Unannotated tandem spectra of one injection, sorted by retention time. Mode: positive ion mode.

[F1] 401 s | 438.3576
m/e:
113.131; 127.151; 133.085; 177.108; 183.206; 186.122; 195.122; 221.137; 227.244; 239.146; 240.155; 271.256; 336.172; 417.251; 417.763; 421.350; 422.354; 423.353
relative abundance:
0.04; 0.04; 0.19; 0.08; 0.12; 0.04; 0.10; 0.07; 0.04; 0.80; 0.09; 0.12; 0.04; 0.07; 0.04; 1.00; 0.30; 0.07

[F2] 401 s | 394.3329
m/e:
99.118; 105.036; 127.143; 133.084; 134.093; 151.091; 155.108; 178.119; 183.207; 195.121; 196.125; 279.120; 296.191; 310.193; 333.298; 377.324; 378.327; 379.334
relative abundance:
0.05; 0.04; 0.07; 0.26; 0.04; 0.04; 0.04; 0.05; 0.05; 1.00; 0.07; 0.05; 0.04; 0.04; 0.04; 0.98; 0.26; 0.06

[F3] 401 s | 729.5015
m/e:
113.129; 131.069; 133.084; 177.109; 183.209; 185.120; 221.135; 227.234; 245.134; 265.165; 271.259; 315.287; 353.213; 397.231; 441.274; 529.314; 547.331; 726.453
relative abundance:
0.30; 0.21; 1.00; 0.57; 0.30; 0.20; 0.70; 0.28; 0.19; 0.25; 0.47; 0.46; 0.51; 0.36; 0.29; 0.25; 0.64; 0.24

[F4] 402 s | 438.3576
m/e:
113.132; 133.084; 134.084; 141.160; 151.097; 155.098; 177.110; 183.210; 195.121; 221.134; 227.237; 239.147; 240.149; 315.289; 344.095; 421.350; 422.351; 424.355
relative abundance:
0.06; 0.23; 0.04; 0.04; 0.03; 0.06; 0.24; 0.04; 0.04; 0.11; 0.04; 1.00; 0.15; 0.04; 0.03; 0.96; 0.31; 0.03

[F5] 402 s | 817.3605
m/e:
105.033; 111.042; 177.089; 201.116; 221.133; 225.052; 315.294; 390.277; 417.267; 441.204; 487.289; 498.211; 502.066; 579.318; 602.330; 635.390; 729.235; 732.718
relative abundance:
0.57; 0.35; 1.00; 0.60; 0.32; 0.32; 0.51; 0.48; 0.34; 0.40; 0.42; 0.35; 0.34; 0.40; 0.35; 0.48; 0.35; 0.37

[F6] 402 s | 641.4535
m/e:
113.130; 133.085; 177.110; 221.139; 249.166; 265.162; 271.260; 283.173; 315.286; 325.196; 326.199; 327.202; 337.103; 338.105; 339.110; 341.174; 459.278; 509.399
relative abundance:
0.06; 0.32; 0.24; 0.08; 0.07; 0.06; 0.17; 0.08; 0.13; 1.00; 0.24; 0.12; 0.93; 0.19; 0.06; 0.13; 0.21; 0.10

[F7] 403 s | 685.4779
m/e:
111.111; 133.084; 161.113; 177.109; 183.206; 221.134; 265.162; 271.266; 283.176; 309.190; 311.206; 315.285; 325.194; 355.207; 381.123; 503.304; 504.312; 597.452
relative abundance:
0.31; 0.75; 0.27; 1.00; 0.20; 0.91; 0.46; 0.38; 0.37; 0.23; 0.34; 0.61; 0.33; 0.22; 0.20; 0.49; 0.22; 0.20

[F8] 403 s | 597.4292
m/e:
113.130; 127.145; 133.084; 177.110; 178.113; 183.211; 221.135; 227.234; 265.162; 271.263; 315.287; 316.295; 327.196; 353.216; 371.220; 397.234; 415.254; 416.259
relative abundance:
0.15; 0.15; 1.00; 0.96; 0.16; 0.14; 0.40; 0.23; 0.40; 0.24; 0.34; 0.16; 0.16; 0.19; 0.17; 0.14; 0.99; 0.20

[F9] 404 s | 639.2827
m/e:
133.084; 177.110; 221.134; 265.162; 271.260; 309.190; 315.289; 325.195; 326.200; 327.198; 328.202; 337.103; 338.105; 339.109; 353.218; 459.278; 636.409; 637.411
relative abundance:
0.13; 0.24; 0.12; 0.06; 0.06; 0.05; 0.09; 1.00; 0.19; 0.04; 0.04; 0.67; 0.25; 0.05; 0.04; 0.14; 0.06; 0.06

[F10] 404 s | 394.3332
m/e:
113.133; 127.145; 129.008; 133.085; 150.027; 151.094; 177.109; 183.210; 195.121; 196.125; 197.125; 251.049; 265.107; 265.195; 288.859; 377.323; 378.326; 379.329
relative abundance:
0.06; 0.11; 0.04; 0.18; 0.03; 0.05; 0.08; 0.05; 1.00; 0.06; 0.05; 0.04; 0.03; 0.03; 0.03; 0.85; 0.27; 0.04

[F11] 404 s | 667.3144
m/e:
231.063; 325.196; 326.199; 365.132; 366.135; 367.136; 367.206; 663.463; 664.467; 665.471
relative abundance:
0.03; 0.47; 0.07; 0.44; 0.12; 0.05; 0.03; 0.65; 1.00; 0.24

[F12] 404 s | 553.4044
m/e:
117.091; 127.146; 133.084; 134.090; 177.110; 179.120; 183.208; 184.210; 221.136; 222.139; 227.238; 265.163; 271.261; 283.176; 315.289; 327.201; 371.225; 372.228
relative abundance:
0.13; 0.11; 0.89; 0.11; 0.66; 0.11; 0.27; 0.15; 0.31; 0.20; 0.17; 0.29; 0.25; 0.16; 0.28; 0.13; 1.00; 0.17

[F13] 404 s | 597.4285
m/e:
117.090; 133.084; 177.110; 183.207; 221.135; 227.237; 265.162; 271.259; 309.189; 315.287; 316.288; 327.198; 338.096; 372.231; 397.232; 415.253; 416.253; 548.366
relative abundance:
0.11; 1.00; 0.39; 0.13; 0.21; 0.17; 0.14; 0.18; 0.16; 0.31; 0.11; 0.17; 0.09; 0.09; 0.11; 0.51; 0.20; 0.08

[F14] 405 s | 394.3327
m/e:
107.068; 113.132; 133.083; 141.161; 151.092; 177.112; 183.206; 195.121; 196.124; 251.038; 271.261; 296.180; 377.323; 378.327; 379.329
relative abundance:
0.03; 0.03; 0.23; 0.05; 0.05; 0.18; 0.04; 1.00; 0.11; 0.03; 0.04; 0.03; 0.56; 0.16; 0.04

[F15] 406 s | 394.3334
m/e:
107.070; 113.131; 127.148; 133.085; 151.093; 177.110; 183.209; 195.121; 196.124; 221.135; 377.324; 378.325
relative abundance:
0.05; 0.03; 0.04; 0.21; 0.08; 0.04; 0.03; 1.00; 0.10; 0.03; 0.62; 0.12

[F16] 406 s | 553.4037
m/e:
117.093; 127.144; 131.071; 133.084; 177.111; 178.114; 183.208; 221.134; 239.147; 265.161; 271.262; 283.168; 315.289; 327.200; 371.226; 372.229; 373.233; 510.409
relative abundance:
0.14; 0.12; 0.12; 1.00; 0.39; 0.12; 0.30; 0.42; 0.11; 0.34; 0.21; 0.20; 0.14; 0.31; 0.78; 0.13; 0.15; 0.09

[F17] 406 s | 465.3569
m/e:
127.148; 133.084; 151.093; 177.110; 183.209; 188.102; 195.120; 221.137; 227.235; 239.144; 265.161; 271.265; 272.264; 274.183; 283.174; 284.178; 285.186; 421.353
relative abundance:
0.09; 0.64; 0.09; 0.52; 0.08; 0.10; 0.15; 0.19; 0.15; 0.19; 0.08; 0.10; 0.08; 0.07; 1.00; 0.13; 0.12; 0.09

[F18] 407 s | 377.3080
m/e:
105.013; 113.130; 127.144; 133.085; 145.945; 151.095; 162.985; 177.111; 183.209; 195.120; 196.123; 197.121; 207.135; 217.143; 271.265; 313.117; 375.233
relative abundance:
0.05; 0.10; 0.10; 0.59; 0.05; 0.19; 0.05; 0.16; 0.05; 1.00; 0.08; 0.05; 0.04; 0.06; 0.05; 0.05; 0.04

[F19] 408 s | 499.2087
m/e:
105.032; 106.035; 123.042; 177.089; 178.093; 377.194; 378.197
relative abundance:
0.23; 0.05; 0.03; 1.00; 0.13; 0.14; 0.05

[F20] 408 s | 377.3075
m/e:
105.029; 107.067; 113.133; 127.152; 133.085; 144.075; 151.096; 153.077; 177.086; 177.111; 178.089; 195.121; 196.125; 197.127; 333.200; 337.099; 363.302; 369.188
relative abundance:
0.07; 0.09; 0.14; 0.05; 0.45; 0.07; 0.06; 0.06; 0.08; 0.18; 0.08; 1.00; 0.24; 0.06; 0.07; 0.09; 0.05; 0.05

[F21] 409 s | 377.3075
m/e:
97.100; 105.027; 107.066; 127.148; 133.083; 134.086; 150.059; 151.096; 177.109; 183.208; 184.212; 195.121; 196.127; 197.118; 203.103; 247.077; 258.842; 371.215
relative abundance:
0.06; 0.07; 0.07; 0.12; 0.29; 0.13; 0.06; 0.29; 0.41; 0.11; 0.07; 1.00; 0.12; 0.06; 0.06; 0.06; 0.07; 0.06

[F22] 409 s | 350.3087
m/e:
107.066; 113.129; 127.149; 132.946; 133.082; 148.034; 149.130; 151.094; 152.097; 271.267; 333.295; 334.299
relative abundance:
0.08; 0.06; 0.03; 0.04; 0.06; 0.04; 0.03; 1.00; 0.11; 0.03; 0.17; 0.08

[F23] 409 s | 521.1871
m/e:
105.032; 106.038; 118.977; 155.983; 170.030; 179.095; 223.038; 299.860; 321.100; 327.214; 330.997; 371.088; 401.264; 423.242; 429.305; 499.160; 503.126; 507.504
relative abundance:
0.90; 1.00; 0.79; 0.76; 0.79; 0.76; 0.72; 0.83; 0.72; 0.79; 0.76; 0.72; 0.76; 0.86; 0.90; 0.97; 0.86; 0.79

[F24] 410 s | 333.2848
m/e:
105.031; 133.085; 149.058; 150.059; 151.094; 152.097; 158.992; 180.178; 196.995; 201.048; 215.819; 233.189; 253.215; 270.194; 295.907; 310.382; 310.690; 331.194
relative abundance:
0.22; 0.12; 1.00; 0.09; 0.33; 0.09; 0.04; 0.06; 0.05; 0.05; 0.05; 0.05; 0.05; 0.05; 0.04; 0.04; 0.05; 0.04

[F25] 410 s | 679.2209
m/e:
183.099; 185.128; 245.134; 296.088; 319.254; 335.166; 337.101; 337.142; 338.105; 344.092; 355.263; 365.133; 366.138; 367.143; 381.280; 449.310; 676.302; 677.464
relative abundance:
0.04; 0.04; 0.05; 0.04; 0.04; 0.04; 0.82; 0.06; 0.19; 0.04; 0.04; 1.00; 0.40; 0.10; 0.04; 0.04; 0.04; 0.06

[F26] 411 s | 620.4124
m/e:
145.165; 172.115; 287.941; 307.137; 311.241; 321.136; 337.093; 347.145; 365.130; 366.142; 366.263; 385.172; 487.096; 579.079; 599.472; 600.473; 617.488; 618.491
relative abundance:
0.30; 0.31; 0.30; 0.30; 0.31; 0.30; 0.50; 0.40; 0.30; 0.31; 0.30; 0.31; 0.34; 0.33; 0.39; 0.51; 1.00; 0.47

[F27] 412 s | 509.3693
m/e:
131.068; 133.083; 172.940; 175.097; 177.109; 183.205; 221.135; 239.143; 283.175; 315.291; 327.198; 328.202; 334.170; 389.833; 447.837; 449.784; 464.027; 465.909
relative abundance:
0.10; 0.52; 0.07; 0.08; 0.44; 0.26; 0.24; 0.12; 0.12; 0.19; 1.00; 0.15; 0.08; 0.08; 0.08; 0.13; 0.08; 0.08

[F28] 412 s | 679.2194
m/e:
184.071; 337.102; 338.105; 365.132; 366.137
relative abundance:
0.04; 0.31; 0.14; 1.00; 0.25

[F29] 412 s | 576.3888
m/e:
110.091; 159.115; 169.126; 249.147; 262.949; 337.105; 338.104; 341.258; 365.137; 373.229; 393.938; 397.141; 529.682; 538.993; 556.328; 557.309; 558.332; 573.463
relative abundance:
0.31; 0.34; 0.34; 0.37; 0.34; 1.00; 0.40; 0.34; 0.91; 0.33; 0.33; 0.37; 0.34; 0.33; 0.36; 0.31; 0.31; 0.37

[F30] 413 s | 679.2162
m/e:
163.028; 164.063; 260.877; 281.247; 337.101; 338.106; 339.107; 365.132; 366.136; 367.141; 433.356; 445.123; 473.497; 507.861; 509.996; 635.937; 677.485
relative abundance:
0.03; 0.03; 0.03; 0.03; 0.69; 0.10; 0.06; 1.00; 0.23; 0.07; 0.03; 0.03; 0.03; 0.03; 0.03; 0.03; 0.04

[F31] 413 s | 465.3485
m/e:
117.091; 127.144; 133.084; 134.084; 146.953; 175.115; 177.110; 178.115; 183.209; 195.122; 197.121; 222.139; 227.229; 239.148; 274.186; 283.173; 284.179; 451.260
relative abundance:
0.08; 0.15; 0.32; 0.14; 0.08; 0.10; 0.46; 0.17; 0.13; 0.13; 0.08; 0.09; 0.08; 0.11; 0.09; 1.00; 0.21; 0.09

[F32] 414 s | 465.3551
m/e:
113.133; 127.150; 133.084; 134.089; 177.112; 178.129; 183.208; 192.882; 195.122; 239.147; 263.111; 276.017; 283.174; 284.177; 315.284; 333.316; 442.221; 454.166
relative abundance:
0.11; 0.07; 0.40; 0.09; 0.27; 0.08; 0.18; 0.06; 0.10; 0.18; 0.06; 0.07; 1.00; 0.08; 0.10; 0.06; 0.08; 0.07

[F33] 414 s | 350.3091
m/e:
89.057; 125.104; 133.085; 137.053; 151.095; 152.098; 161.095; 178.998; 183.211; 230.997; 267.089; 272.264; 303.153; 333.204; 333.295; 334.299; 335.305
relative abundance:
0.05; 0.04; 0.18; 0.04; 1.00; 0.12; 0.04; 0.05; 0.10; 0.05; 0.04; 0.04; 0.04; 0.05; 0.08; 0.07; 0.05

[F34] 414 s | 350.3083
m/e:
89.061; 133.085; 151.094; 152.098; 183.209; 333.299; 334.298
relative abundance:
0.04; 0.17; 1.00; 0.07; 0.04; 0.13; 0.04

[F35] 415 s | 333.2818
m/e:
105.031; 106.032; 119.085; 121.015; 125.130; 127.145; 133.083; 149.057; 150.062; 151.096; 152.103; 188.061; 233.120; 271.136; 285.850; 295.227; 299.196
relative abundance:
0.22; 0.06; 0.05; 0.05; 0.05; 0.05; 0.13; 1.00; 0.10; 0.30; 0.05; 0.06; 0.04; 0.07; 0.06; 0.04; 0.05

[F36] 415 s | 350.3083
m/e:
107.071; 113.131; 133.086; 134.083; 151.095; 152.100; 161.132; 163.071; 183.207; 226.092; 333.295; 334.305
relative abundance:
0.05; 0.06; 0.14; 0.05; 1.00; 0.12; 0.03; 0.05; 0.08; 0.03; 0.30; 0.08

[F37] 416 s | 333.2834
m/e:
98.976; 105.032; 107.068; 109.982; 133.081; 144.075; 148.817; 149.058; 150.063; 151.095; 219.024; 221.221; 245.068; 289.695; 293.194; 297.043; 299.158; 312.916
relative abundance:
0.04; 0.30; 0.05; 0.04; 0.05; 0.05; 0.04; 1.00; 0.25; 0.26; 0.04; 0.04; 0.04; 0.05; 0.05; 0.05; 0.04; 0.04

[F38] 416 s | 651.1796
m/e:
117.091; 337.103; 338.106; 365.133; 366.133
relative abundance:
0.03; 1.00; 0.26; 0.14; 0.04

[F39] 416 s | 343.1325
m/e:
105.032; 106.033; 116.998; 123.042; 163.073; 164.075; 240.231; 341.259
relative abundance:
0.25; 0.03; 0.04; 0.05; 1.00; 0.20; 0.07; 0.05

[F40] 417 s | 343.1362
m/e:
97.063; 97.098; 105.032; 106.035; 107.965; 153.954; 163.073; 164.077; 165.081; 212.013; 222.192; 274.255; 286.873; 308.193; 325.235
relative abundance:
0.05; 0.04; 0.42; 0.16; 0.04; 0.04; 1.00; 0.12; 0.05; 0.04; 0.04; 0.05; 0.06; 0.05; 0.05

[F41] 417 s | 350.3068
m/e:
107.074; 121.100; 133.085; 151.094; 183.206; 217.080; 233.080; 263.040; 312.041; 315.280; 333.301; 334.301; 335.294; 346.982
relative abundance:
0.08; 0.06; 0.13; 1.00; 0.10; 0.05; 0.06; 0.07; 0.05; 0.07; 0.11; 0.05; 0.07; 0.06

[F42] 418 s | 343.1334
m/e:
105.032; 106.035; 163.074; 164.078
relative abundance:
0.31; 0.11; 1.00; 0.11

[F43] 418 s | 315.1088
m/e:
105.032; 105.068; 109.098; 123.049; 149.058; 150.061; 177.085; 178.092; 229.056; 253.104; 295.086; 310.676; 313.161
relative abundance:
0.41; 0.06; 0.07; 0.07; 1.00; 0.19; 0.13; 0.07; 0.09; 0.07; 0.06; 0.07; 0.06

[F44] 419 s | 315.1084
m/e:
105.032; 106.034; 149.058; 150.060; 151.064; 177.087; 184.898; 230.076; 241.193; 274.022; 280.174; 297.297; 306.172; 313.155
relative abundance:
0.17; 0.07; 1.00; 0.09; 0.06; 0.10; 0.06; 0.08; 0.06; 0.07; 0.07; 0.06; 0.08; 0.11

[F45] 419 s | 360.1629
m/e:
105.031; 106.038; 129.048; 163.073; 164.076; 300.159; 330.195
relative abundance:
0.37; 0.06; 0.04; 1.00; 0.20; 0.04; 0.03

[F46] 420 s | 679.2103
m/e:
133.085; 337.103; 338.105; 365.133; 366.137; 367.136
relative abundance:
0.03; 0.54; 0.10; 1.00; 0.17; 0.07

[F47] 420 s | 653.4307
m/e:
133.085; 337.102; 338.106; 339.109; 365.129; 645.459
relative abundance:
0.03; 1.00; 0.13; 0.04; 0.04; 0.04

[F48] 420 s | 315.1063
m/e:
105.032; 106.035; 133.086; 138.131; 149.058; 150.061; 165.086; 175.017; 177.090; 257.274; 261.079; 267.063; 313.164
relative abundance:
0.21; 0.06; 0.06; 0.07; 1.00; 0.15; 0.06; 0.06; 0.05; 0.08; 0.06; 0.06; 0.11

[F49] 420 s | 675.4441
m/e:
149.056; 283.157; 283.254; 285.020; 315.132; 317.707; 331.269; 337.101; 338.113; 358.181; 361.027; 365.133; 365.234; 366.134; 399.160; 405.305; 672.434; 672.483
relative abundance:
0.04; 0.03; 0.03; 0.03; 0.03; 0.04; 0.04; 0.63; 0.09; 0.03; 0.03; 1.00; 0.06; 0.19; 0.04; 0.04; 0.03; 0.04

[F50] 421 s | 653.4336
m/e:
111.076; 337.103; 338.104; 339.108; 365.139; 574.000
relative abundance:
0.03; 1.00; 0.22; 0.04; 0.03; 0.03

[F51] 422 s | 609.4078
m/e:
124.078; 133.084; 163.075; 164.078; 166.084; 263.014; 291.125; 307.084; 365.127; 377.198; 391.303; 395.361; 506.916; 586.601; 600.918; 601.430; 602.418; 603.397
relative abundance:
0.45; 1.00; 0.82; 0.86; 0.37; 0.53; 0.42; 0.39; 0.42; 0.50; 0.50; 0.45; 0.39; 0.45; 0.55; 0.87; 0.89; 0.55

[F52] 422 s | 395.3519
m/e:
104.055; 105.031; 133.086; 134.090; 145.100; 159.117; 160.118; 177.088; 179.174; 193.191; 195.121; 196.125; 219.021; 248.244; 269.231; 275.274; 377.322; 378.327
relative abundance:
0.08; 0.08; 0.17; 0.08; 0.11; 0.13; 0.08; 0.09; 0.08; 0.08; 1.00; 0.23; 0.08; 0.08; 0.08; 0.11; 0.72; 0.20

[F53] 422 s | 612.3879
m/e:
133.084; 134.086; 177.108; 183.121; 221.136; 333.194; 365.125; 378.200; 395.369; 400.273; 500.713; 503.310; 596.302; 600.926; 601.423; 609.437; 609.932; 610.436
relative abundance:
0.24; 0.15; 0.16; 0.14; 0.24; 0.14; 0.15; 0.15; 0.19; 0.16; 0.14; 0.14; 0.14; 0.15; 0.23; 1.00; 0.73; 0.40

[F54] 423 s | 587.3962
m/e:
113.055; 133.084; 221.130; 236.841; 265.169; 296.194; 306.249; 313.289; 332.189; 337.103; 365.134; 480.244; 578.911; 579.410; 581.386; 581.901; 582.390; 585.465
relative abundance:
0.38; 0.83; 0.58; 0.35; 0.38; 0.37; 0.38; 0.40; 0.37; 0.49; 0.52; 0.42; 1.00; 0.49; 0.58; 0.52; 0.38; 0.38

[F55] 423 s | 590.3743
m/e:
102.069; 133.084; 144.075; 177.111; 221.136; 330.248; 333.186; 337.104; 339.105; 349.769; 365.132; 578.902; 579.409; 581.390; 581.894; 587.424; 587.918; 588.423
relative abundance:
0.12; 0.16; 0.10; 0.09; 0.11; 0.09; 0.09; 0.12; 0.10; 0.17; 0.21; 0.17; 0.36; 0.17; 0.10; 1.00; 0.53; 0.55

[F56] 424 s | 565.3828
m/e:
133.085; 144.075; 163.079; 285.275; 308.263; 318.203; 336.880; 394.294; 413.277; 461.765; 472.334; 544.968; 548.399; 556.901; 557.405; 559.365; 559.870; 563.392
relative abundance:
0.44; 0.18; 0.27; 0.25; 0.20; 0.21; 0.21; 0.20; 0.19; 0.19; 0.23; 0.19; 0.21; 1.00; 0.38; 0.25; 0.22; 0.21

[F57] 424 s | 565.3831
m/e:
102.063; 133.084; 249.152; 327.754; 333.186; 337.094; 510.005; 515.547; 528.000; 537.351; 549.410; 556.899; 557.398; 557.890; 559.378; 559.882; 560.379; 562.286
relative abundance:
0.44; 0.65; 0.45; 0.33; 0.45; 0.55; 0.57; 0.32; 0.32; 0.32; 0.33; 1.00; 0.96; 0.61; 0.97; 0.95; 0.36; 0.35

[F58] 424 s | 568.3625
m/e:
89.057; 146.094; 177.110; 221.139; 276.159; 357.275; 457.302; 527.251; 544.406; 548.390; 556.902; 557.392; 557.893; 559.865; 565.410; 565.591; 565.905; 566.412
relative abundance:
0.13; 0.13; 0.25; 0.22; 0.13; 0.19; 0.21; 0.13; 0.14; 0.18; 0.44; 0.37; 0.26; 0.16; 1.00; 0.13; 0.90; 0.70

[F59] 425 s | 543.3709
m/e:
133.086; 141.159; 164.104; 164.997; 261.100; 273.075; 319.037; 331.240; 337.099; 428.750; 437.289; 507.498; 516.500; 519.002; 534.882; 535.391; 537.358; 541.348
relative abundance:
0.56; 0.25; 0.32; 0.30; 0.35; 0.30; 0.30; 0.26; 0.55; 0.30; 0.32; 0.45; 0.27; 0.26; 1.00; 0.84; 0.55; 0.29

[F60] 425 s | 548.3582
m/e:
122.067; 221.135; 254.143; 274.911; 331.175; 333.182; 337.102; 338.103; 419.217; 439.249; 536.982; 537.363; 537.866; 539.495; 545.875; 545.930; 546.375; 548.355
relative abundance:
0.09; 0.07; 0.08; 0.10; 0.10; 0.10; 0.36; 0.12; 0.13; 0.08; 0.08; 0.17; 0.11; 0.08; 1.00; 0.10; 0.85; 0.61

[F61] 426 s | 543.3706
m/e:
97.101; 133.085; 148.126; 337.104; 338.725; 377.212; 397.276; 415.272; 436.780; 439.280; 509.999; 519.005; 534.883; 535.383; 535.887; 536.386; 537.361; 537.864
relative abundance:
0.12; 0.21; 0.12; 0.21; 0.12; 0.17; 0.11; 0.11; 0.14; 0.13; 0.14; 0.14; 1.00; 0.70; 0.32; 0.37; 0.59; 0.36

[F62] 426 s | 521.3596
m/e:
111.069; 133.085; 144.076; 177.091; 287.169; 306.740; 333.180; 377.215; 406.250; 406.749; 415.768; 502.784; 512.867; 513.372; 513.876; 515.343; 515.848; 516.343
relative abundance:
0.19; 0.35; 0.14; 0.24; 0.14; 0.15; 0.16; 0.17; 0.22; 0.20; 0.16; 0.14; 1.00; 0.71; 0.46; 0.37; 0.19; 0.16

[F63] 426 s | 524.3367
m/e:
117.087; 133.082; 177.106; 298.165; 333.186; 406.757; 429.272; 512.869; 513.371; 513.877; 514.373; 515.345; 515.849; 516.350; 521.211; 521.383; 521.883; 522.388
relative abundance:
0.11; 0.20; 0.11; 0.09; 0.10; 0.15; 0.10; 0.38; 0.46; 0.13; 0.11; 0.41; 0.21; 0.11; 0.21; 0.75; 1.00; 0.22

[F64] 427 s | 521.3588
m/e:
133.083; 197.222; 217.104; 254.152; 275.723; 295.691; 298.172; 329.305; 414.758; 415.260; 512.869; 513.373; 513.873; 514.367; 515.345; 515.845; 516.359; 519.029
relative abundance:
0.20; 0.14; 0.11; 0.12; 0.11; 0.17; 0.13; 0.13; 0.20; 0.12; 1.00; 0.49; 0.32; 0.18; 0.35; 0.20; 0.17; 0.11

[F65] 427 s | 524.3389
m/e:
133.085; 144.075; 221.133; 309.191; 329.306; 333.185; 414.756; 512.867; 513.371; 513.873; 515.348; 515.850; 516.352; 521.218; 521.383; 521.885; 522.218; 522.387
relative abundance:
0.16; 0.21; 0.13; 0.13; 0.22; 0.23; 0.16; 0.83; 0.39; 0.23; 0.33; 0.37; 0.45; 0.13; 0.74; 1.00; 0.26; 0.43

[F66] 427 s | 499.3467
m/e:
124.077; 127.149; 133.083; 144.075; 146.096; 177.089; 177.114; 317.700; 377.198; 392.746; 395.216; 490.856; 491.357; 491.864; 492.278; 493.333; 493.840; 494.337
relative abundance:
0.07; 0.07; 0.11; 0.07; 0.08; 0.09; 0.13; 0.08; 0.11; 0.20; 0.08; 1.00; 0.68; 0.13; 0.08; 0.41; 0.32; 0.14

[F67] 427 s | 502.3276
m/e:
133.084; 177.109; 221.137; 265.164; 289.160; 384.234; 392.748; 395.233; 490.855; 491.352; 491.858; 492.360; 493.336; 493.838; 494.337; 499.368; 499.872; 500.374
relative abundance:
0.15; 0.19; 0.11; 0.09; 0.09; 0.11; 0.17; 0.15; 1.00; 0.51; 0.16; 0.11; 0.62; 0.51; 0.13; 0.84; 0.79; 0.13

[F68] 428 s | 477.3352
m/e:
133.084; 134.087; 155.098; 177.109; 276.151; 350.268; 362.222; 362.723; 370.734; 371.230; 373.207; 374.209; 468.841; 469.344; 469.843; 471.320; 471.818; 472.319
relative abundance:
0.14; 0.08; 0.07; 0.17; 0.12; 0.08; 0.13; 0.10; 0.12; 0.07; 0.11; 0.07; 1.00; 0.63; 0.29; 0.74; 0.26; 0.13

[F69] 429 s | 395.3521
m/e:
109.098; 123.113; 133.099; 145.101; 147.113; 159.115; 173.129; 201.162; 213.165; 215.184; 228.185; 256.210; 297.260; 337.095; 377.226; 377.327; 378.312; 379.101
relative abundance:
0.55; 0.47; 0.69; 1.00; 0.59; 0.50; 0.71; 0.81; 0.83; 0.41; 0.69; 0.41; 0.43; 0.57; 0.47; 0.71; 0.74; 0.43

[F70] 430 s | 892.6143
m/e:
96.916; 117.087; 131.071; 133.084; 151.108; 219.124; 221.141; 252.137; 265.156; 329.301; 342.754; 535.256; 826.298; 830.440; 831.604; 859.562; 875.619; 876.640
relative abundance:
0.23; 0.29; 0.25; 0.60; 0.24; 0.28; 0.43; 0.23; 0.43; 0.36; 0.26; 0.33; 0.24; 0.25; 0.23; 0.23; 1.00; 0.46

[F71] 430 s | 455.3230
m/e:
133.084; 177.108; 254.138; 325.287; 329.301; 340.203; 348.717; 351.201; 438.313; 439.326; 439.470; 446.829; 447.331; 447.835; 448.320; 449.307; 449.808; 450.308
relative abundance:
0.18; 0.11; 0.13; 0.09; 0.10; 0.17; 0.10; 0.29; 0.16; 0.11; 0.09; 1.00; 0.71; 0.36; 0.12; 0.68; 0.48; 0.14

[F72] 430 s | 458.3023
m/e:
133.086; 134.086; 177.106; 254.141; 285.277; 308.225; 349.770; 351.196; 441.322; 446.828; 447.330; 447.830; 449.304; 449.809; 450.306; 455.347; 455.841; 456.343
relative abundance:
0.18; 0.11; 0.17; 0.12; 0.15; 0.14; 0.12; 0.19; 0.11; 0.42; 0.56; 0.28; 1.00; 0.48; 0.16; 0.16; 0.15; 0.11

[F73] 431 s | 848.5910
m/e:
133.085; 174.121; 177.107; 233.071; 291.926; 309.187; 330.301; 337.102; 353.228; 365.136; 441.255; 634.244; 635.384; 636.378; 831.606; 832.606; 833.618; 846.924
relative abundance:
0.67; 0.17; 0.28; 0.19; 0.21; 0.26; 0.22; 0.23; 0.22; 0.19; 0.21; 0.19; 0.19; 0.20; 1.00; 0.46; 0.18; 0.19

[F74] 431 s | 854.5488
m/e:
143.088; 159.120; 182.989; 210.995; 363.180; 365.127; 462.393; 469.956; 491.295; 513.188; 596.183; 641.001; 822.775; 833.637; 849.646; 850.632; 851.635; 852.644
relative abundance:
0.23; 0.28; 0.24; 0.35; 0.29; 0.25; 0.27; 0.24; 0.24; 0.28; 0.33; 0.36; 0.24; 0.35; 0.24; 1.00; 0.41; 0.29

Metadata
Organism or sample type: Homo sapiens
Mass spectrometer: maXis
Study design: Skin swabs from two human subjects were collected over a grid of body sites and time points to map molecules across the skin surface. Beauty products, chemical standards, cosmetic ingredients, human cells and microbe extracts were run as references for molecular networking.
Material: skin swab
Data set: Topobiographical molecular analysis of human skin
